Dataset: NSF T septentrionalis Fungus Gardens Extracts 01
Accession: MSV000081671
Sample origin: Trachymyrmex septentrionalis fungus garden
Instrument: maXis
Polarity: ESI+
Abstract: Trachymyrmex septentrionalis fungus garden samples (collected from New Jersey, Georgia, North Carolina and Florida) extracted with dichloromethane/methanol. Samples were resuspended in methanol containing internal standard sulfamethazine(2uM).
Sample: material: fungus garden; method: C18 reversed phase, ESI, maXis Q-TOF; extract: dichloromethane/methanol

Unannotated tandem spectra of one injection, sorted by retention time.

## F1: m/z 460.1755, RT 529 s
181.099;8|195.079;5|209.131;11|210.138;5|215.139;6|222.101;10|223.108;10|237.127;100|238.130;7|293.189;10|356.112;26|357.118;6

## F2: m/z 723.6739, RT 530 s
191.141;8|199.122;5|235.040;4|238.221;4|246.224;4|294.272;6|356.186;5|362.341;100|363.348;30|364.344;7|444.247;5|534.232;4|542.497;13|543.323;5|547.381;4|549.374;4|564.650;5|586.232;6|659.427;4|664.047;4|666.468;9

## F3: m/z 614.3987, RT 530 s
181.099;12|191.141;35|192.090;13|239.143;100|239.189;15|240.145;24|257.225;11|261.125;12|295.210;21|304.253;16|315.202;9|317.126;9|343.203;44|345.226;9|370.294;10|380.193;9|399.088;9|399.271;57|400.270;19|401.261;10|401.322;9|412.044;11|445.268;12|446.136;11|447.272;17|448.184;9|465.273;13|477.277;14|502.333;11|516.342;12|530.139;9|543.195;10|567.299;9|569.363;9|588.876;16|612.449;9

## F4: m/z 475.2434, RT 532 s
188.155;11|191.142;9|199.968;17|203.106;12|211.092;11|228.077;11|237.132;8|241.087;13|243.095;27|245.093;12|248.228;11|250.249;25|250.274;9|257.108;11|267.206;8|268.080;10|277.212;8|287.089;18|290.258;9|293.190;9|303.230;10|307.254;8|311.203;8|327.187;10|340.233;34|341.235;10|345.160;8|376.175;12|383.254;54|384.250;22|384.299;8|401.227;19|442.265;100|443.285;14|444.258;11|454.352;8

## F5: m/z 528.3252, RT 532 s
185.080;9|193.047;8|194.116;5|207.065;11|209.131;100|210.134;29|211.057;6|225.113;8|225.135;7|227.049;7|251.092;10|251.142;65|252.148;17|258.007;9|268.028;7|268.269;11|278.249;6|297.081;10|300.200;7|329.190;16|332.047;6|353.152;6|355.201;13|357.218;12|361.293;6|362.069;82|363.076;14|371.263;6|405.219;9|416.202;7|445.263;6|449.353;8|450.202;8|452.132;7|507.418;14|525.377;8

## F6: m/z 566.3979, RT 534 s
191.038;8|191.145;100|193.150;8|238.107;14|239.060;8|239.145;20|244.083;11|255.026;10|263.981;7|278.072;7|283.091;10|286.184;9|287.163;7|291.137;6|295.196;7|296.209;14|301.296;7|310.305;12|310.344;10|327.174;7|337.233;9|373.092;9|375.211;7|385.251;8|399.274;17|402.249;7|403.199;15|415.255;6|456.228;8|463.182;10|466.340;12|485.421;7|551.484;8|559.208;7|563.240;7|564.536;14

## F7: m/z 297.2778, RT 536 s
195.114;48|217.151;50|218.167;43|218.869;51|220.129;37|228.123;25|256.264;43|262.258;61|281.053;30|295.207;100

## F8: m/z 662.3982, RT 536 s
189.127;4|192.144;5|239.145;5|239.181;6|265.154;5|339.159;5|343.203;100|344.208;33|359.215;4|408.251;4|489.276;4|505.330;6|545.379;6|561.411;4|563.398;5|601.431;5|659.449;5|660.377;5|660.493;4

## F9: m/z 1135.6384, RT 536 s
196.122;14|239.101;8|259.163;7|382.200;8|413.299;7|444.739;7|475.231;8|476.286;10|520.289;9|524.174;7|536.265;6|542.286;6|543.542;8|551.492;6|554.271;7|560.215;10|563.498;13|651.341;6|659.418;6|662.366;8|680.462;7|686.494;7|721.476;8|738.525;12|745.491;11|760.477;13|780.523;7|804.549;30|805.565;8|806.557;7|878.573;10|945.374;7|1108.086;8|1127.632;7|1132.811;7|1135.631;100

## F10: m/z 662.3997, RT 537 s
184.083;4|191.143;6|192.147;5|193.124;5|216.103;5|236.137;6|267.085;6|295.208;6|342.202;4|343.204;100|344.214;15|345.211;6|405.108;4|470.147;4|472.139;4|478.404;5|496.182;4|507.341;4|599.447;7|659.291;14|660.291;7|662.408;6

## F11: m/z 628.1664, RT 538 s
184.079;6|191.143;100|192.149;11|193.154;7|209.084;7|221.098;5|223.018;5|223.067;4|239.103;4|251.087;5|254.995;4|271.076;6|275.195;6|279.137;6|280.142;7|284.106;6|285.229;4|301.003;4|311.073;26|311.108;9|312.077;8|313.066;5|317.029;5|326.144;8|336.226;5|340.165;9|349.066;4|370.189;5|371.143;6|396.278;5|451.828;5|465.152;4|487.936;5|552.019;6|626.425;7|628.171;24

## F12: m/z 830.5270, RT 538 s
184.071;6|211.133;6|227.198;7|229.143;11|231.097;7|234.088;5|259.237;5|282.178;7|311.293;9|312.297;7|312.316;6|336.254;5|357.202;11|413.222;19|439.251;5|442.252;7|470.155;5|572.649;7|575.504;25|576.504;13|585.349;6|598.476;7|599.490;7|607.315;6|621.480;8|622.494;7|641.348;56|642.366;26|659.365;19|660.379;8|744.455;5|766.525;5|789.866;7|813.496;100|814.500;21|815.500;13

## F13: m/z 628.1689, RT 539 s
186.112;9|191.143;100|192.152;8|209.083;12|213.190;11|223.093;12|251.098;12|267.083;12|269.107;13|271.114;11|272.129;8|275.191;10|279.096;12|288.136;11|290.147;13|291.167;8|307.204;12|308.149;9|309.152;17|309.271;9|311.069;8|313.094;8|315.070;15|316.088;9|327.189;9|340.165;14|349.054;9|369.196;11|382.233;11|396.266;16|441.271;10|463.186;11|469.207;9|485.355;10|569.329;10|572.387;13

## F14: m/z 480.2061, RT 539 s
225.132;16|239.145;6|295.209;100|296.211;22|297.208;4|313.218;24|398.216;15|399.218;5

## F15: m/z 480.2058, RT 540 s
207.122;6|225.133;21|226.131;5|243.208;5|261.222;11|277.197;4|295.209;100|296.211;30|297.206;6|313.220;29|315.221;6|398.219;13|399.218;7

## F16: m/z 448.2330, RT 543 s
167.992;100|168.038;5|168.997;22|169.992;16|170.989;5|175.146;8|179.178;7|181.159;6|182.098;4|189.076;5|204.179;9|218.163;5|219.204;4|245.222;8|263.239;6|304.224;5|320.113;5|386.348;4|445.292;5

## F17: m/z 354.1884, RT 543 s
204.084;2|228.049;37|229.051;4|230.071;2|254.069;3|268.076;12|269.078;2|270.092;2|270.276;2|297.117;2|354.187;100

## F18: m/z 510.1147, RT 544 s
167.990;20|169.989;7|176.144;52|177.145;12|192.140;5|202.065;4|227.062;11|251.045;6|261.052;25|277.064;6|278.063;5|291.074;4|310.152;32|311.150;6|311.206;4|342.133;8|343.131;100|344.135;12|345.186;9|345.212;4

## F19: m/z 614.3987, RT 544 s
191.143;12|192.146;7|217.153;6|218.156;5|223.216;5|226.100;4|239.140;10|242.137;4|265.163;7|266.156;6|295.204;83|296.209;25|311.291;10|312.294;16|329.238;4|330.262;4|343.207;100|344.207;40|345.233;5|349.058;6|364.934;4|385.215;9|386.206;5|463.257;8|464.258;5|491.295;6|519.328;5|597.571;13|598.574;7|611.366;6|612.338;4

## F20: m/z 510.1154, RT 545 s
167.987;9|168.009;9|176.048;11|176.143;94|206.099;60|223.105;9|225.104;9|227.063;18|251.047;8|251.133;9|261.039;8|274.273;15|277.066;15|305.139;10|309.180;8|310.148;14|311.152;19|311.211;10|312.154;19|343.129;100|344.133;8|344.278;10|345.189;10|357.296;10|369.138;7|379.032;8|394.227;10|417.212;10|425.184;8|425.225;8|427.205;7|427.360;7|451.349;11|456.283;11|466.953;13|507.365;7

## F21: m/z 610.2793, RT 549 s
239.147;5|281.154;8|295.205;100|296.210;24|356.112;10|357.116;6|554.219;13|555.224;5|610.279;28

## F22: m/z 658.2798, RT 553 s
167.068;15|205.049;14|232.169;15|243.019;16|267.171;23|287.143;20|292.148;19|295.205;100|301.062;14|334.161;14|347.187;14|349.293;15|357.222;13|364.359;20|385.297;29|393.325;13|405.125;15|413.244;17|422.309;14|438.175;22|452.190;14|465.344;13|471.126;15|491.295;46|493.217;15|493.296;19|562.394;18|568.459;16|577.465;18|578.447;17|599.447;17|600.447;16|632.438;14|644.287;14|655.378;36|658.270;21

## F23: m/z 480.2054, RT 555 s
177.123;13|181.103;14|185.078;15|185.094;14|193.107;17|195.128;22|197.098;17|199.974;23|201.961;24|211.150;13|214.019;13|215.112;21|215.136;15|218.125;19|221.132;18|223.166;12|225.129;13|229.123;15|236.038;12|251.252;15|261.224;14|267.175;20|277.198;14|295.208;100|295.679;23|296.216;20|307.805;13|311.300;13|313.219;39|314.226;15|364.358;15|365.359;35|419.317;17|455.119;13|478.254;13|478.351;14

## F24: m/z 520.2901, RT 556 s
167.998;8|168.994;8|182.088;7|191.147;10|202.161;4|217.155;5|247.205;6|251.046;100|252.057;10|268.860;8|272.140;7|273.192;5|290.198;6|292.135;6|295.202;7|307.241;5|311.191;5|311.296;6|325.293;5|337.256;5|346.051;6|353.260;6|365.356;8|376.099;6|377.189;16|378.188;6|389.332;5|396.212;5|418.183;18|420.284;5|501.261;4|502.281;9|503.336;10|503.375;6|518.293;13|518.464;8

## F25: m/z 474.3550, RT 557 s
178.130;5|199.969;4|215.106;7|232.094;4|233.225;7|243.180;4|248.113;7|250.097;6|294.146;6|316.086;8|325.151;3|340.326;7|362.227;45|363.233;30|364.354;11|403.222;3|416.240;5|420.145;6|421.139;7|444.255;5|472.343;5|474.352;100

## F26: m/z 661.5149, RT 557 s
265.160;5|339.297;5|343.205;100|344.208;51|345.213;12|349.284;8|356.111;12|357.115;5|385.308;15|403.313;6|417.286;5|477.297;4|547.329;8|658.275;14|659.280;17|659.459;35|661.522;9

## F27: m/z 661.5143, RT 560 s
235.204;23|260.211;13|265.154;11|266.160;9|269.146;17|270.280;11|283.085;10|312.326;60|321.289;12|330.159;9|339.296;16|343.208;30|344.209;29|349.286;20|350.269;10|352.356;35|355.102;9|367.293;55|368.286;15|381.278;11|385.306;100|386.305;32|392.304;12|403.317;53|417.269;10|444.326;11|465.334;37|487.322;19|493.233;16|577.456;25|599.438;68|600.443;26|643.507;18|658.286;11|659.461;55|661.512;44

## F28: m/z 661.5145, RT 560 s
235.206;20|244.171;13|312.328;87|313.339;14|321.290;14|339.298;24|343.202;59|344.209;46|349.279;15|350.290;26|352.353;60|353.218;34|355.088;13|367.294;39|368.281;50|385.303;100|386.287;21|386.309;21|391.294;41|403.316;73|404.318;15|413.271;18|417.272;19|443.331;14|465.329;30|487.315;14|491.289;14|493.232;21|495.241;18|577.456;29|599.436;57|600.433;38|626.492;22|658.451;18|659.461;67|661.505;60

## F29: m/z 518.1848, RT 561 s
179.050;5|180.053;3|193.156;3|195.079;3|205.106;2|205.152;3|207.046;9|209.138;3|221.097;5|223.114;3|225.996;4|233.224;2|237.112;3|246.027;3|249.096;19|249.146;10|250.091;3|251.046;42|252.088;3|263.105;5|271.192;3|281.117;17|282.123;4|295.192;2|377.191;18|378.185;3|395.198;5|406.056;15|407.065;7|417.196;3|434.219;3|462.119;11|463.130;8|502.283;4|503.334;8|518.184;100

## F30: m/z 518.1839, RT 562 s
167.993;12|179.054;5|180.059;10|207.050;8|216.078;11|225.100;6|225.998;5|230.092;6|244.071;7|249.097;8|251.047;53|251.090;9|252.058;7|259.174;7|269.063;6|281.116;9|290.036;8|325.149;6|346.134;7|350.226;5|360.185;6|377.188;31|378.188;7|393.301;7|406.055;17|409.247;6|462.129;10|463.133;10|464.134;8|464.261;6|503.334;5|505.299;8|515.355;17|515.442;6|516.403;7|518.184;100

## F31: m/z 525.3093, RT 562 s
184.088;8|196.174;6|216.068;7|224.201;12|225.043;6|228.018;7|231.215;8|234.136;6|253.128;8|258.223;6|284.040;7|286.182;9|298.212;9|300.064;7|323.155;8|341.166;5|345.136;6|356.112;6|360.356;8|361.334;5|367.108;7|377.151;6|393.255;7|398.347;5|407.064;6|418.250;5|441.115;4|468.349;5|487.213;9|489.401;10|495.840;8|509.325;6|516.268;7|521.683;5|523.308;5|525.307;100

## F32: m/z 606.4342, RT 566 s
217.159;9|258.149;9|276.157;5|281.156;6|295.205;100|322.165;5|336.183;4|356.114;12|443.290;9

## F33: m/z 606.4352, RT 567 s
189.062;4|190.124;9|203.108;5|217.126;5|217.157;7|230.128;5|235.135;23|258.154;12|260.156;4|264.134;7|276.163;37|276.266;11|277.159;8|281.160;12|295.205;100|304.155;5|312.327;5|319.239;4|322.166;43|326.136;4|336.182;20|351.273;4|356.115;14|410.246;5|430.322;6|434.287;30|435.282;7|443.293;12|448.316;7|464.306;12|465.302;7|494.307;8|547.286;8|549.280;6|554.221;8

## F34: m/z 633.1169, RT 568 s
195.075;4|285.127;6|299.137;5|331.116;5|361.057;10|362.063;19|363.068;6|466.128;100|467.136;34|468.127;12

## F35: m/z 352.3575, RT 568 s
166.983;5|199.966;50|270.279;100|271.283;14|352.360;13

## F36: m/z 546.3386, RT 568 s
174.138;7|191.143;100|192.150;31|203.096;5|206.101;81|207.001;9|207.103;26|209.026;5|209.235;5|243.197;6|251.048;8|259.073;5|259.206;6|274.096;5|294.084;5|307.263;7|309.271;5|314.161;14|316.986;4|321.123;16|324.138;4|324.282;6|340.177;7|352.180;8|356.210;6|371.204;28|377.195;12|408.184;7|433.297;6|461.178;7|477.203;4|494.174;10|516.242;4|543.373;7|543.428;6|546.331;10

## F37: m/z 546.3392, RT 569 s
175.140;13|191.143;72|192.150;29|206.098;100|207.008;30|207.101;31|209.131;11|218.061;16|229.134;18|252.050;11|259.078;11|259.249;12|292.977;17|305.259;12|314.165;14|314.190;12|322.133;15|325.218;11|352.128;10|360.254;9|362.299;10|363.181;16|375.080;10|377.193;23|378.092;11|378.195;16|392.288;11|434.264;11|441.279;15|461.192;14|494.173;12|500.416;11|501.315;13|504.409;11|531.333;10|543.309;10

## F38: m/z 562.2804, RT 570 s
233.155;6|247.206;100|248.208;19|282.279;11|310.308;12|356.114;15|395.292;7|506.219;5|562.280;14

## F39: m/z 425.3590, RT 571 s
175.111;3|183.123;4|185.133;4|189.163;3|195.013;4|202.125;4|203.120;4|219.165;3|225.111;4|227.032;4|258.126;3|259.091;4|260.016;14|264.059;4|272.266;5|277.151;5|297.254;3|299.160;3|310.803;4|314.185;22|316.082;31|321.006;4|331.326;4|338.332;4|344.187;3|352.356;5|355.221;4|362.062;3|365.041;4|368.200;4|372.140;23|382.364;6|398.331;5|419.386;4|423.229;4|425.360;100

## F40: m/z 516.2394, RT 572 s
189.128;41|209.132;20|222.106;18|223.113;43|233.033;13|233.150;13|235.103;14|237.128;100|237.193;13|238.123;17|251.047;56|278.167;30|279.174;44|293.188;61|294.193;16|296.180;12|309.276;13|338.338;13|349.254;64|350.150;12|350.252;13|356.111;16|358.107;18|377.185;11|382.132;17|386.168;13|400.215;11|404.115;39|404.811;12|412.175;28|413.088;18|413.174;15|459.150;28|513.408;13|514.426;15|516.236;18
